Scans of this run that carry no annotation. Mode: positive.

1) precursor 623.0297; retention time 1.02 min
Dominant (above 25% of base peak)	540.0032 / 623.0250 / 478.9918 / 351.9590 / 475.9860 / 331.2072 / 555.7184 / 260.1111 / 415.9666 / 498.9860

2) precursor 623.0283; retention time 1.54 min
Dominant (above 25% of base peak)	623.0356 / 540.0042 / 477.9870 / 476.9976 / 456.0048 / 394.0200 / 541.0214 / 587.7698 / 393.9642 / 274.9321

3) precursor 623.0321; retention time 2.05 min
Dominant (above 25% of base peak)	623.0303 / 408.8102 / 477.9895 / 514.8239 / 411.9833 / 272.9710 / 414.9627 / 540.0077 / 285.9529 / 310.9363

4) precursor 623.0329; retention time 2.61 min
Dominant (above 25% of base peak)	540.0097 / 623.0328 / 477.9863 / 558.0089 / 292.1234 / 290.9152 / 397.1941 / 356.8936 / 500.6033 / 416.1370

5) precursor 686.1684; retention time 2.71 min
Dominant (above 25% of base peak)	476.0940 / 477.0986
Intermediate (5-25%)	367.0970 / 461.0725 / 462.0687 / 478.0999 / 479.0047 / 331.0877 / 145.0589 / 479.1004

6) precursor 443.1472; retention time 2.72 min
Dominant (above 25% of base peak)	233.0679 / 234.0726
Intermediate (5-25%)	102.0516 / 111.1328 / 113.0690 / 253.1344 / 401.1259 / 203.1057 / 298.8272 / 215.0293

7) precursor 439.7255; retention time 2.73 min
Dominant (above 25% of base peak)	233.0671
Intermediate (5-25%)	286.1394 / 127.0838 / 141.1042 / 438.1718 / 385.7264 / 276.9294 / 278.8015 / 99.0558 / 155.0805

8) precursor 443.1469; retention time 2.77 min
Dominant (above 25% of base peak)	233.0697 / 215.1383
Intermediate (5-25%)	112.0862 / 282.9825 / 159.1005 / 370.0165 / 360.1042 / 185.1312 / 309.1478 / 272.0948

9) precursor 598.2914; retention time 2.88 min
Dominant (above 25% of base peak)	513.2341 / 513.7274 / 470.2592 / 428.2024 / 428.6991
Intermediate (5-25%)	120.0786 / 410.2463 / 546.7675 / 588.7578 / 336.2293

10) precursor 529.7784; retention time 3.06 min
Dominant (above 25% of base peak)	143.1170 / 218.1498 / 228.1323 / 171.1119
Intermediate (5-25%)	129.1007 / 229.1458 / 412.1502 / 319.1426 / 435.7246 / 211.1412

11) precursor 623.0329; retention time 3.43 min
Dominant (above 25% of base peak)	540.0081 / 84.0798 / 119.0519 / 87.0585 / 188.0748 / 297.1703 / 334.1807 / 129.0638 / 186.1362 / 511.6812

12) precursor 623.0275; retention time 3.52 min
Dominant (above 25% of base peak)	623.0271 / 311.1677 / 540.0015 / 331.0047 / 393.9746 / 477.9823 / 558.0189 / 620.7581 / 247.0781 / 579.2742

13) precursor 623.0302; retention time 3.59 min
Dominant (above 25% of base peak)	623.0304 / 540.0052 / 247.0052 / 339.0125 / 477.9980 / 148.0566 / 372.2147 / 110.0751 / 129.1066 / 179.0667

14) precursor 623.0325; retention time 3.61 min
Dominant (above 25% of base peak)	623.0375 / 475.9885 / 477.9955 / 219.1445 / 231.0729 / 135.0020 / 394.0518 / 540.0044 / 299.1371 / 185.1666

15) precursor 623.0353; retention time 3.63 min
Dominant (above 25% of base peak)	623.0276 / 540.0037 / 455.9834 / 558.0313 / 129.1021 / 227.0954 / 390.4610 / 383.4347 / 410.0009 / 144.0007

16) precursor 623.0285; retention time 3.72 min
Dominant (above 25% of base peak)	623.0307 / 189.0846 / 439.1671 / 199.1817 / 337.2032 / 368.4124 / 82.0687 / 484.5242 / 353.8737 / 267.0721

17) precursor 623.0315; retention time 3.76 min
Dominant (above 25% of base peak)	540.0005 / 623.0375 / 455.9814 / 405.2102 / 428.0249 / 247.9402 / 252.1615 / 212.1447 / 423.3742 / 370.3035

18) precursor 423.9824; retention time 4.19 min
Dominant (above 25% of base peak)	289.0080 / 307.0132
Intermediate (5-25%)	274.9946 / 361.2746 / 191.9751 / 282.9425 / 187.9902 / 201.1052 / 209.1416 / 380.8467

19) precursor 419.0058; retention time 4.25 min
Dominant (above 25% of base peak)	333.9890 / 289.0069 / 307.0171
Intermediate (5-25%)	301.0119 / 377.9803 / 254.0968 / 320.9937 / 334.9935 / 280.1373 / 227.1042

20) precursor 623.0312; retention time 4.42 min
Dominant (above 25% of base peak)	623.0352 / 540.0029 / 475.9761 / 447.8953 / 437.7769 / 274.9253 / 558.0073 / 246.0751 / 213.0867 / 185.0366

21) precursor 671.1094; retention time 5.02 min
Dominant (above 25% of base peak)	347.0492
Intermediate (5-25%)	348.0505 / 246.0012 / 349.0463 / 303.0577
Minor (below 5%)	269.0723

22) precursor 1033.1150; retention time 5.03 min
Dominant (above 25% of base peak)	709.0525 / 710.0568 / 711.0538
Intermediate (5-25%)	385.0047 / 403.0153 / 372.0304 / 644.9949 / 369.0293 / 429.4365 / 496.3654

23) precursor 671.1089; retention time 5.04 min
Dominant (above 25% of base peak)	347.0483 / 348.0522
Intermediate (5-25%)	246.0014 / 349.0460 / 303.0542 / 269.0701 / 325.0655
Minor (below 5%)	181.9563 / 243.0573 / 179.1438

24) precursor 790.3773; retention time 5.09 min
Dominant (above 25% of base peak)	325.0670 / 327.0651 / 413.2754 / 184.0742 / 504.2616
Intermediate (5-25%)	488.2987 / 412.2838 / 589.6791 / 446.2770 / 162.0425

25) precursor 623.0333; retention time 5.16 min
Dominant (above 25% of base peak)	623.0323 / 540.0077 / 455.9767 / 146.9630 / 529.9797 / 376.2020 / 472.0783 / 276.7972 / 373.9577 / 477.9712

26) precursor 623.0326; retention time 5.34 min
Dominant (above 25% of base peak)	623.0360 / 393.9727 / 540.0040 / 366.1195 / 471.5519 / 487.2104 / 415.9634 / 489.2263 / 383.2092 / 184.0808

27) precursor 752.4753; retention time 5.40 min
Dominant (above 25% of base peak)	266.1507 / 267.1530
Intermediate (5-25%)	284.1617 / 510.3178 / 268.1519 / 509.3171
Minor (below 5%)	264.1405 / 469.2281 / 199.1762 / 268.1877

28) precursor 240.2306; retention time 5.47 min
Dominant (above 25% of base peak)	159.0671 / 184.0745 / 172.0770
Intermediate (5-25%)	168.0797 / 194.0834 / 185.0854 / 130.0660 / 167.0748 / 195.0856 / 180.0669

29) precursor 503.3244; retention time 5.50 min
Dominant (above 25% of base peak)	260.1655 / 244.1684 / 261.1685
Intermediate (5-25%)	124.0869 / 353.1144 / 247.0798 / 165.1236 / 245.1714 / 305.0648 / 305.1204

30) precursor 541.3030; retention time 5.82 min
Dominant (above 25% of base peak)	282.1466 / 284.1625 / 283.1487
Intermediate (5-25%)	280.1649 / 285.1673 / 286.1774 / 281.1663 / 237.1033 / 260.1641 / 261.1648

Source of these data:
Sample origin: Pseudomonas aeruginosa
Acquired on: maXis
Treatment: no bicarbonate (control)
Strain: PACF09
Project: Bicarbonate and Pseudomonas 3D
Keywords: 3D Microbial culture
Repository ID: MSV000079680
